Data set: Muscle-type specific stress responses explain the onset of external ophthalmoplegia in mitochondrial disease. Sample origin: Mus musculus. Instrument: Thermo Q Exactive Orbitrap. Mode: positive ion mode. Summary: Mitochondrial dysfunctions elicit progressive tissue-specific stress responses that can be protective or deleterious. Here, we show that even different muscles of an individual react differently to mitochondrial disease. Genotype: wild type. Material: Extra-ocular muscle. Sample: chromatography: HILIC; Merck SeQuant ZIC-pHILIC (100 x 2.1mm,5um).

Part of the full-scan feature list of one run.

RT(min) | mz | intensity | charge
12.28 | 572.811 | 1.9e5 | -
12.28 | 656.793 | 1.6e5 | -
12.28 | 186.903 | 1.2e5 | -
12.30 | 449.077 | 7.8e5 | 1
12.30 | 368.871 | 7.2e5 | -
12.30 | 346.863 | 6.6e5 | -
12.30 | 232.140 | 2.8e5 | -
12.30 | 142.942 | 2.2e5 | -
12.30 | 335.011 | 1.9e5 | -
12.30 | 293.084 | 1.9e5 | -
12.30 | 206.927 | 1.5e5 | -
12.30 | 594.793 | 1.4e5 | -
12.30 | 228.232 | 1.2e5 | -
12.32 | 536.836 | 5.4e5 | -
12.32 | 474.835 | 5.0e5 | -
12.32 | 558.818 | 4.1e5 | -
12.32 | 598.836 | 3.5e5 | -
12.32 | 144.952 | 2.8e5 | -
12.32 | 288.905 | 1.9e5 | -
12.32 | 580.799 | 1.7e5 | -
12.32 | 143.154 | 1.2e5 | -
12.34 | 471.059 | 6.8e5 | -
12.34 | 390.853 | 6.4e5 | -
12.34 | 245.949 | 5.5e5 | -
12.34 | 288.860 | 4.1e5 | -
12.34 | 642.799 | 3.4e5 | -
12.34 | 368.845 | 3.3e5 | -
12.34 | 493.041 | 3.3e5 | -
12.34 | 589.044 | 3.0e5 | -
12.34 | 515.023 | 2.7e5 | -
12.34 | 496.817 | 2.4e5 | -
12.34 | 704.799 | 2.3e5 | -
12.34 | 164.939 | 2.0e5 | -
12.34 | 228.909 | 1.9e5 | -
12.34 | 599.005 | 1.3e5 | -
12.36 | 310.913 | 2.0e6 | -
12.36 | 376.858 | 8.0e5 | -
12.36 | 620.818 | 4.8e5 | -
12.36 | 350.834 | 2.3e5 | -
12.36 | 434.817 | 2.1e5 | -
12.36 | 581.014 | 1.9e5 | -
12.36 | 518.799 | 1.5e5 | -
12.36 | 268.901 | 1.3e5 | -
12.37 | 332.894 | 2.3e6 | -
12.37 | 128.948 | 1.1e6 | -
12.37 | 606.823 | 5.3e5 | -
12.37 | 350.879 | 2.1e5 | -
12.37 | 289.939 | 1.9e5 | -
12.37 | 128.938 | 1.8e5 | -
12.39 | 83.060 | 2.6e6 | -
12.39 | 332.869 | 2.5e6 | -
12.39 | 416.877 | 1.9e6 | -
12.39 | 354.876 | 1.8e6 | -
12.39 | 438.859 | 1.5e6 | -
12.39 | 522.841 | 1.0e6 | -
12.39 | 398.840 | 8.6e5 | -
12.39 | 752.805 | 4.1e5 | -
12.39 | 646.841 | 2.4e5 | -
12.39 | 240.033 | 2.0e5 | -
12.39 | 726.781 | 1.8e5 | -
12.39 | 95.060 | 1.3e5 | -
12.41 | 500.859 | 1.7e6 | -
12.41 | 562.860 | 1.5e6 | -
12.41 | 310.887 | 1.2e6 | -
12.41 | 460.841 | 1.0e6 | -
12.41 | 394.895 | 1.0e6 | -
12.41 | 478.877 | 9.7e5 | -
12.41 | 668.824 | 9.4e5 | -
12.41 | 292.876 | 4.7e5 | -
12.41 | 252.993 | 2.4e5 | -
12.41 | 274.975 | 2.0e5 | -
12.41 | 314.967 | 1.7e5 | -
12.41 | 159.160 | 1.5e5 | -
12.41 | 188.916 | 1.5e5 | -
12.43 | 584.841 | 1.5e6 | -
12.43 | 544.823 | 4.6e5 | -
12.43 | 690.806 | 4.2e5 | -
12.43 | 416.851 | 4.1e5 | -
12.43 | 692.825 | 2.2e5 | -
12.43 | 212.212 | 1.5e5 | -
12.45 | 178.059 | 8.2e5 | -
12.45 | 139.123 | 5.7e5 | -
12.45 | 174.149 | 4.9e5 | -
12.45 | 166.086 | 3.4e5 | -
12.45 | 166.934 | 3.2e5 | -
12.45 | 203.223 | 2.3e5 | -
12.45 | 160.161 | 2.3e5 | -
12.45 | 184.920 | 2.0e5 | -
12.45 | 156.138 | 1.8e5 | -
12.45 | 380.939 | 1.5e5 | -
12.45 | 226.936 | 1.4e5 | -
12.47 | 482.823 | 5.4e5 | -
12.49 | 62.983 | 6.8e5 | -
12.49 | 62.980 | 2.0e5 | -
12.49 | 526.862 | 1.4e5 | -
12.49 | 128.994 | 1.3e5 | -
12.51 | 386.047 | 5.5e5 | -
12.51 | 128.961 | 3.1e5 | -
12.51 | 234.930 | 3.0e5 | -
12.51 | 235.080 | 2.2e5 | -
12.51 | 566.804 | 1.5e5 | -
12.53 | 244.079 | 2.3e6 | 1
12.53 | 309.017 | 1.3e6 | 1
12.53 | 622.964 | 1.3e6 | -
12.53 | 323.011 | 5.9e5 | -
12.53 | 364.065 | 5.6e5 | -
12.53 | 383.116 | 5.0e5 | -
12.53 | 198.185 | 1.5e5 | -
12.55 | 140.068 | 5.4e5 | -
12.55 | 560.963 | 3.9e5 | -
12.55 | 408.029 | 3.8e5 | -
12.55 | 430.011 | 2.6e5 | -
12.55 | 371.017 | 2.4e5 | -
12.55 | 711.887 | 2.4e5 | -
12.55 | 537.874 | 2.1e5 | -
12.55 | 152.057 | 1.8e5 | -
12.55 | 279.159 | 1.2e5 | -
12.55 | 101.060 | 1.2e5 | -
12.57 | 225.035 | 2.9e5 | -
12.57 | 234.134 | 2.1e5 | -
12.57 | 722.878 | 2.0e5 | -
12.59 | 522.815 | 2.4e5 | -
12.59 | 328.152 | 2.3e5 | -
12.59 | 650.786 | 2.2e5 | -
12.59 | 628.805 | 2.1e5 | -
12.59 | 277.103 | 1.4e5 | -
12.59 | 169.004 | 1.4e5 | -
12.61 | 213.098 | 1.6e5 | -
12.61 | 79.646 | 1.2e5 | -
12.63 | 114.066 | 2.7e6 | -
12.63 | 305.098 | 2.2e6 | 1
12.63 | 371.044 | 8.0e5 | -
12.63 | 136.022 | 6.3e5 | -
12.63 | 148.060 | 4.6e5 | -
12.63 | 273.167 | 2.9e5 | -
12.63 | 560.990 | 2.7e5 | -
12.63 | 113.107 | 2.4e5 | -
12.63 | 644.972 | 2.0e5 | -
12.63 | 455.026 | 1.8e5 | -
12.65 | 132.102 | 6.9e5 | -
12.65 | 393.026 | 6.6e5 | -
12.65 | 326.983 | 4.6e5 | -
12.65 | 199.094 | 2.9e5 | -
12.65 | 156.985 | 2.6e5 | -
12.65 | 176.165 | 1.6e5 | -
12.67 | 349.062 | 9.5e5 | -
12.67 | 283.019 | 6.5e5 | -
12.67 | 157.084 | 6.0e5 | -
12.67 | 305.001 | 5.7e5 | -
12.67 | 404.887 | 4.5e5 | -
12.67 | 65.013 | 3.8e5 | -
12.67 | 171.099 | 3.8e5 | -
12.67 | 58.065 | 3.1e5 | -
12.67 | 477.008 | 1.9e5 | -
12.67 | 278.063 | 1.9e5 | -
12.67 | 703.816 | 1.8e5 | -
12.67 | 795.870 | 1.7e5 | -
12.67 | 661.827 | 1.7e5 | -
12.68 | 82.053 | 8.8e5 | -
12.68 | 128.968 | 3.4e5 | -
12.68 | 782.774 | 2.3e5 | -
12.68 | 115.123 | 2.1e5 | -
12.68 | 487.841 | 1.9e5 | -
12.68 | 61.974 | 1.4e5 | -
12.70 | 128.948 | 2.0e6 | -
12.70 | 234.913 | 8.9e5 | -
12.70 | 72.081 | 5.4e5 | -
12.70 | 60.984 | 2.8e5 | -
12.70 | 776.808 | 2.7e5 | -
12.70 | 415.008 | 2.7e5 | -
12.70 | 143.118 | 2.0e5 | -
12.70 | 138.066 | 1.8e5 | -
12.70 | 168.887 | 1.7e5 | -
12.70 | 472.966 | 1.7e5 | -
12.70 | 142.945 | 1.5e5 | -
12.70 | 62.969 | 1.3e5 | -
12.70 | 196.170 | 1.2e5 | -
12.72 | 128.962 | 4.9e5 | -
12.72 | 635.141 | 4.3e5 | -
12.72 | 97.040 | 3.2e5 | -
12.72 | 706.339 | 3.0e5 | -
12.72 | 444.905 | 2.2e5 | -
12.72 | 239.089 | 2.0e5 | -
12.72 | 77.203 | 1.2e5 | -
12.72 | 63.426 | 1.2e5 | -
12.74 | 314.903 | 1.0e6 | -
12.74 | 136.048 | 2.2e5 | -
12.76 | 613.159 | 1.1e6 | 1
12.76 | 359.922 | 3.3e5 | -
12.76 | 734.817 | 2.1e5 | -
12.78 | 59.061 | 2.8e6 | -
12.78 | 65.019 | 1.7e6 | -
12.78 | 307.083 | 1.1e6 | 2
12.78 | 679.104 | 5.1e5 | -
12.78 | 657.122 | 4.5e5 | -
12.78 | 612.838 | 3.4e5 | -
12.78 | 723.067 | 3.0e5 | -
12.78 | 84.964 | 2.6e5 | -
12.78 | 317.916 | 1.9e5 | -
12.78 | 137.081 | 1.9e5 | -
12.78 | 780.801 | 1.4e5 | -
12.80 | 358.893 | 2.4e6 | -
12.80 | 104.008 | 1.3e6 | -
12.80 | 487.868 | 5.8e5 | -
12.80 | 64.018 | 5.5e5 | -
12.80 | 398.885 | 5.1e5 | -
12.80 | 643.838 | 4.4e5 | -
12.80 | 60.984 | 3.5e5 | -
12.80 | 717.331 | 2.7e5 | -
12.80 | 268.893 | 2.2e5 | -
12.80 | 234.902 | 2.0e5 | -
12.80 | 128.798 | 1.9e5 | -
12.80 | 790.323 | 1.6e5 | -
12.82 | 611.869 | 6.0e5 | -
12.82 | 150.091 | 5.9e5 | -
12.82 | 636.792 | 5.5e5 | -
12.82 | 701.086 | 4.5e5 | -
12.82 | 168.953 | 4.4e5 | -
12.82 | 213.939 | 3.2e5 | -
12.82 | 572.851 | 2.4e5 | -
12.82 | 718.833 | 2.1e5 | -
12.82 | 228.196 | 1.9e5 | -
12.84 | 128.949 | 2.5e6 | -
12.84 | 168.939 | 7.2e5 | -
12.84 | 320.904 | 6.8e5 | -
12.84 | 234.905 | 5.1e5 | -
12.84 | 550.869 | 4.9e5 | -
12.84 | 67.873 | 2.5e5 | -
12.84 | 186.957 | 2.4e5 | -
12.84 | 360.923 | 2.2e5 | -
12.84 | 73.016 | 1.5e5 | -
12.84 | 63.426 | 1.4e5 | -
12.84 | 251.944 | 1.2e5 | -
12.86 | 614.810 | 9.1e5 | -
12.86 | 592.802 | 5.5e5 | -
12.86 | 425.867 | 3.2e5 | -
12.86 | 252.946 | 2.9e5 | -
12.86 | 655.832 | 2.4e5 | -
12.86 | 528.856 | 2.0e5 | -
12.86 | 70.314 | 1.7e5 | -
12.86 | 62.995 | 1.3e5 | -
12.88 | 508.847 | 2.1e6 | -
12.88 | 530.829 | 1.2e6 | -
12.88 | 705.838 | 1.0e6 | 1
12.88 | 209.973 | 8.2e5 | -
12.88 | 227.125 | 2.3e5 | -
12.88 | 801.813 | 2.2e5 | -
12.88 | 56.013 | 1.2e5 | -
12.90 | 676.811 | 1.0e6 | -
12.90 | 215.125 | 6.2e5 | -
12.90 | 169.980 | 5.8e5 | -
12.90 | 382.904 | 5.4e5 | -
12.90 | 354.895 | 2.8e5 | -
12.90 | 70.065 | 1.7e5 | -
12.92 | 486.838 | 2.1e6 | -
12.92 | 146.117 | 1.7e6 | -
12.92 | 552.810 | 1.6e6 | -
12.92 | 242.642 | 1.4e6 | 2
12.92 | 202.180 | 1.2e6 | -
12.92 | 173.078 | 6.5e5 | -
12.92 | 698.793 | 5.9e5 | -
12.92 | 217.105 | 4.7e5 | -
12.92 | 381.878 | 4.7e5 | -
12.92 | 185.115 | 3.0e5 | -
12.92 | 211.952 | 2.7e5 | -
12.92 | 254.933 | 2.5e5 | -
12.92 | 407.205 | 2.4e5 | -
12.92 | 257.136 | 2.0e5 | -
12.92 | 84.064 | 2.0e5 | -
12.92 | 218.211 | 1.9e5 | -
12.92 | 261.131 | 1.8e5 | -
12.92 | 331.209 | 1.7e5 | -
12.92 | 86.060 | 1.2e5 | -
12.94 | 778.829 | 2.4e6 | 1
12.94 | 128.958 | 1.5e6 | -
12.94 | 129.109 | 2.1e5 | -
12.94 | 675.839 | 1.9e5 | -
12.94 | 67.872 | 1.7e5 | -
12.94 | 539.846 | 1.5e5 | -
12.94 | 63.426 | 1.3e5 | -
12.96 | 342.886 | 5.0e5 | -
12.96 | 128.914 | 4.5e5 | -
12.96 | 658.774 | 3.4e5 | -
12.96 | 571.850 | 3.4e5 | -
12.96 | 720.773 | 3.2e5 | -
12.96 | 146.980 | 2.5e5 | -
12.96 | 612.838 | 2.4e5 | -
12.96 | 214.940 | 2.0e5 | -
12.96 | 622.357 | 2.0e5 | -
12.96 | 593.833 | 1.5e5 | -
12.97 | 738.811 | 1.0e6 | -
12.97 | 60.984 | 3.1e5 | -
12.97 | 717.330 | 2.6e5 | -
12.97 | 760.792 | 2.4e5 | -
12.97 | 506.874 | 2.3e5 | -
12.97 | 448.850 | 2.1e5 | -
12.97 | 748.330 | 1.9e5 | -
12.97 | 553.813 | 1.6e5 | -
12.99 | 128.959 | 2.1e6 | -
12.99 | 190.954 | 7.7e5 | -
12.99 | 168.954 | 6.0e5 | -
12.99 | 62.983 | 5.9e5 | -
12.99 | 717.832 | 5.2e5 | -
12.99 | 128.938 | 3.2e5 | -
12.99 | 253.962 | 2.5e5 | -
12.99 | 117.102 | 2.3e5 | -
12.99 | 426.868 | 2.0e5 | -
12.99 | 64.011 | 1.3e5 | -
13.01 | 341.885 | 7.9e5 | -
13.01 | 127.969 | 2.0e5 | -
13.03 | 297.922 | 1.2e6 | -
13.03 | 298.922 | 6.0e5 | -
13.03 | 727.819 | 5.6e5 | -
13.03 | 274.895 | 3.8e5 | -
13.03 | 488.869 | 2.7e5 | -
13.03 | 70.315 | 2.2e5 | -
13.03 | 128.973 | 1.6e5 | -
13.03 | 64.986 | 1.3e5 | -
13.05 | 592.828 | 1.4e6 | -
13.05 | 382.878 | 2.8e5 | -
13.05 | 61.974 | 1.8e5 | -
13.05 | 140.143 | 1.7e5 | -
13.07 | 621.856 | 8.9e5 | -
13.07 | 601.847 | 4.8e5 | -
13.07 | 447.849 | 3.9e5 | -
13.07 | 696.851 | 2.7e5 | -
13.07 | 276.940 | 2.3e5 | -
13.07 | 105.988 | 2.2e5 | -
13.07 | 203.223 | 2.1e5 | -
13.07 | 79.646 | 1.8e5 | -
13.09 | 59.061 | 2.7e6 | 1
13.09 | 759.321 | 2.3e5 | -
13.09 | 150.128 | 2.1e5 | -
13.11 | 466.887 | 4.3e5 | -
13.11 | 128.939 | 3.8e5 | -
13.11 | 612.869 | 3.8e5 | -
13.11 | 728.321 | 2.6e5 | -
13.11 | 664.348 | 2.1e5 | -
13.11 | 292.921 | 1.5e5 | -
13.13 | 654.829 | 2.2e6 | -
13.13 | 130.958 | 1.9e6 | -
13.13 | 800.812 | 1.8e6 | -
13.13 | 674.838 | 1.0e6 | -
13.13 | 381.904 | 9.1e5 | -
13.13 | 579.865 | 7.9e5 | -
13.13 | 758.820 | 7.7e5 | -
13.13 | 590.856 | 7.4e5 | -
13.13 | 549.868 | 7.4e5 | -
13.13 | 528.888 | 6.2e5 | -
13.13 | 769.811 | 6.2e5 | -
13.13 | 58.542 | 5.2e5 | -
13.13 | 128.914 | 5.1e5 | -
13.13 | 822.793 | 4.0e5 | -
13.13 | 444.905 | 2.2e5 | -
13.13 | 58.541 | 1.9e5 | -
13.13 | 77.204 | 1.7e5 | -
13.13 | 56.050 | 1.5e5 | -
13.13 | 102.974 | 1.4e5 | -
13.15 | 59.061 | 2.8e6 | 1
13.15 | 465.886 | 6.6e5 | -
13.15 | 685.829 | 6.4e5 | -
13.15 | 537.874 | 3.7e5 | -
13.15 | 275.940 | 3.2e5 | -
13.15 | 696.820 | 2.9e5 | -
13.17 | 83.060 | 2.1e6 | -
13.17 | 147.998 | 1.6e6 | -
13.17 | 137.081 | 1.6e5 | -
13.19 | 663.847 | 9.3e5 | -
13.19 | 747.829 | 8.3e5 | -
13.19 | 559.855 | 3.7e5 | -
13.19 | 420.867 | 3.2e5 | -
13.19 | 665.819 | 1.7e5 | -
13.19 | 79.646 | 1.4e5 | -
13.21 | 780.833 | 1.8e5 | -
13.23 | 789.820 | 5.4e5 | -
13.23 | 128.993 | 4.5e5 | -
13.23 | 253.932 | 3.3e5 | -
13.23 | 292.876 | 1.3e5 | -
13.23 | 169.005 | 1.3e5 | -
13.25 | 128.969 | 3.6e5 | -
13.25 | 62.980 | 3.1e5 | -
13.25 | 128.941 | 2.9e5 | -
13.25 | 675.339 | 2.0e5 | -
13.25 | 690.803 | 1.9e5 | -
13.25 | 718.833 | 1.8e5 | -
13.25 | 548.843 | 1.6e5 | -
13.26 | 128.962 | 4.2e5 | -
13.26 | 509.849 | 1.3e5 | -
13.26 | 157.074 | 1.3e5 | -
13.28 | 168.955 | 4.1e5 | -
13.28 | 234.930 | 3.5e5 | -
13.28 | 156.948 | 1.8e5 | -
13.28 | 168.888 | 1.3e5 | -
13.28 | 302.905 | 1.3e5 | -
13.30 | 128.915 | 4.7e5 | -
13.30 | 196.941 | 1.6e5 | -
13.30 | 664.848 | 1.4e5 | -
13.32 | 252.946 | 1.6e5 | -
13.32 | 212.033 | 1.5e5 | -
13.34 | 128.993 | 3.2e5 | -
